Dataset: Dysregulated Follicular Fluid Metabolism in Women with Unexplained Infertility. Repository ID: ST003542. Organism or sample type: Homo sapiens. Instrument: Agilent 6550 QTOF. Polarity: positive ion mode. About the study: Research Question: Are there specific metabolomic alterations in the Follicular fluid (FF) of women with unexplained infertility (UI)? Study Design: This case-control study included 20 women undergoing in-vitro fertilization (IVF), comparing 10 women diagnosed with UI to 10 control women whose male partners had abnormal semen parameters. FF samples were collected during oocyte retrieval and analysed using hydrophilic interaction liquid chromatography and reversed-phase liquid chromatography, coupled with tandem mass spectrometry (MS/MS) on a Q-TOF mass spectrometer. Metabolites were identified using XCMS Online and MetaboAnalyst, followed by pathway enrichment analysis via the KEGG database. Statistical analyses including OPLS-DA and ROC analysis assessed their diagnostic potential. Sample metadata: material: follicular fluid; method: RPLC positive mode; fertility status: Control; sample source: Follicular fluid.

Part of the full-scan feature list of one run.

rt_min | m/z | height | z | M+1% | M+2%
4.10 | 271.1593 | 3.2e3 | - | - | -
4.10 | 212.1417 | 2.1e3 | - | - | -
4.10 | 348.2273 | 2.0e3 | - | - | -
4.10 | 149.0419 | 1.4e3 | - | - | -
4.10 | 242.1354 | 1.4e3 | - | - | -
4.10 | 125.9841 | 1.0e3 | - | - | -
4.19 | 209.1343 | 1.7e4 | 1 | 11 | -
4.19 | 254.1913 | 3.5e3 | - | - | -
4.19 | 156.0311 | 1.2e3 | - | - | -
4.24 | 110.0952 | 3.6e4 | - | - | -
4.24 | 151.0730 | 7.7e3 | - | - | -
4.24 | 187.1418 | 6.5e3 | - | - | -
4.24 | 129.0197 | 2.9e3 | - | - | -
4.24 | 178.0820 | 2.6e3 | - | - | -
4.24 | 377.1397 | 2.4e3 | - | - | -
4.31 | 105.0355 | 2.5e4 | 1 | 6 | -
4.31 | 360.1971 | 1.5e4 | 1 | 22 | -
4.31 | 297.1512 | 1.5e4 | - | - | -
4.31 | 314.1773 | 1.4e4 | 1 | 20 | -
4.31 | 342.2067 | 3.8e3 | - | - | -
4.31 | 164.1052 | 2.8e3 | - | - | -
4.31 | 335.1046 | 2.1e3 | - | - | -
4.31 | 237.1105 | 2.0e3 | - | - | -
4.31 | 227.0852 | 1.8e3 | - | - | -
4.31 | 160.0525 | 1.7e3 | - | - | -
4.31 | 101.1050 | 1.5e3 | - | - | -
4.35 | 169.0815 | 3.3e4 | 1 | 9 | -
4.35 | 160.1309 | 1.6e4 | - | - | -
4.35 | 211.1404 | 1.4e4 | - | - | -
4.35 | 172.1307 | 1.2e4 | - | - | -
4.35 | 284.1568 | 1.2e4 | 1 | 20 | -
4.35 | 382.2136 | 1.0e4 | 1 | 22 | -
4.35 | 202.1519 | 7.9e3 | - | - | -
4.35 | 354.2071 | 7.5e3 | 1 | 19 | -
4.35 | 402.2088 | 6.7e3 | 1 | 21 | -
4.35 | 361.1234 | 6.2e3 | - | - | -
4.35 | 160.0939 | 4.2e3 | - | - | -
4.35 | 374.2080 | 3.5e3 | - | - | -
4.35 | 213.1161 | 2.5e3 | - | - | -
4.35 | 129.1004 | 1.9e3 | - | - | -
4.35 | 191.0862 | 1.7e3 | - | - | -
4.35 | 198.1477 | 1.4e3 | - | - | -
4.35 | 103.0375 | 1.4e3 | - | - | -
4.42 | 133.0844 | 3.3e4 | 1 | 10 | -
4.42 | 199.1280 | 1.9e4 | - | - | -
4.42 | 249.1535 | 1.8e4 | 1 | 17 | -
4.42 | 256.1716 | 1.7e4 | 1 | 15 | -
4.42 | 209.1606 | 1.2e4 | - | - | -
4.42 | 229.1011 | 1.2e4 | - | - | -
4.42 | 277.1007 | 9.4e3 | 1 | 15 | -
4.42 | 139.0496 | 4.4e3 | - | - | -
4.42 | 467.1829 | 3.9e3 | - | - | -
4.42 | 268.1693 | 3.9e3 | - | - | -
4.42 | 313.0689 | 3.1e3 | - | - | -
4.42 | 320.1914 | 2.9e3 | - | - | -
4.42 | 223.0603 | 2.2e3 | - | - | -
4.42 | 232.0918 | 2.0e3 | - | - | -
4.42 | 275.1124 | 2.0e3 | - | - | -
4.42 | 460.2696 | 1.6e3 | - | - | -
4.48 | 284.2029 | 3.3e4 | 1 | 14 | -
4.48 | 361.2291 | 2.6e4 | 1 | 18 | -
4.48 | 215.1230 | 1.2e4 | 1 | 14 | -
4.48 | 321.1472 | 1.1e4 | 1 | 16 | -
4.48 | 107.0838 | 1.1e4 | - | - | -
4.48 | 177.1098 | 9.8e3 | - | - | -
4.48 | 112.0457 | 9.7e3 | - | - | -
4.48 | 195.1190 | 8.1e3 | - | - | -
4.48 | 153.0888 | 7.4e3 | - | - | -
4.48 | 184.1407 | 6.3e3 | - | - | -
4.48 | 305.1342 | 5.7e3 | - | - | -
4.48 | 235.0926 | 4.2e3 | - | - | -
4.48 | 168.0624 | 4.0e3 | - | - | -
4.48 | 183.0997 | 3.6e3 | - | - | -
4.48 | 290.1913 | 3.6e3 | - | - | -
4.48 | 304.1410 | 2.5e3 | - | - | -
4.48 | 210.1116 | 2.4e3 | - | - | -
4.48 | 300.1785 | 2.0e3 | - | - | -
4.48 | 214.0844 | 1.6e3 | - | - | -
4.48 | 149.0584 | 1.4e3 | - | - | -
4.53 | 206.1144 | 3.3e4 | 1 | 16 | -
4.53 | 111.0787 | 2.5e4 | - | - | -
4.53 | 333.1475 | 2.4e4 | 1 | 15 | -
4.53 | 208.1299 | 2.3e4 | - | - | -
4.53 | 222.0285 | 1.7e4 | 1 | 17 | 36
4.53 | 151.1092 | 1.5e4 | - | - | -
4.53 | 286.1610 | 1.4e4 | 1 | 25 | -
4.53 | 360.2434 | 1.0e4 | - | - | -
4.53 | 180.0181 | 9.8e3 | - | - | -
4.53 | 201.1056 | 9.5e3 | - | - | -
4.53 | 173.0781 | 5.9e3 | - | - | -
4.53 | 204.1031 | 5.3e3 | - | - | -
4.53 | 193.0816 | 4.9e3 | - | - | -
4.53 | 274.1940 | 4.9e3 | - | - | -
4.53 | 316.1745 | 4.5e3 | - | - | -
4.53 | 328.1938 | 4.4e3 | - | - | -
4.53 | 311.1710 | 3.8e3 | - | - | -
4.53 | 168.1360 | 3.7e3 | - | - | -
4.53 | 182.0154 | 3.3e3 | - | - | -
4.53 | 279.1164 | 3.1e3 | - | - | -
4.53 | 127.0731 | 3.0e3 | - | - | -
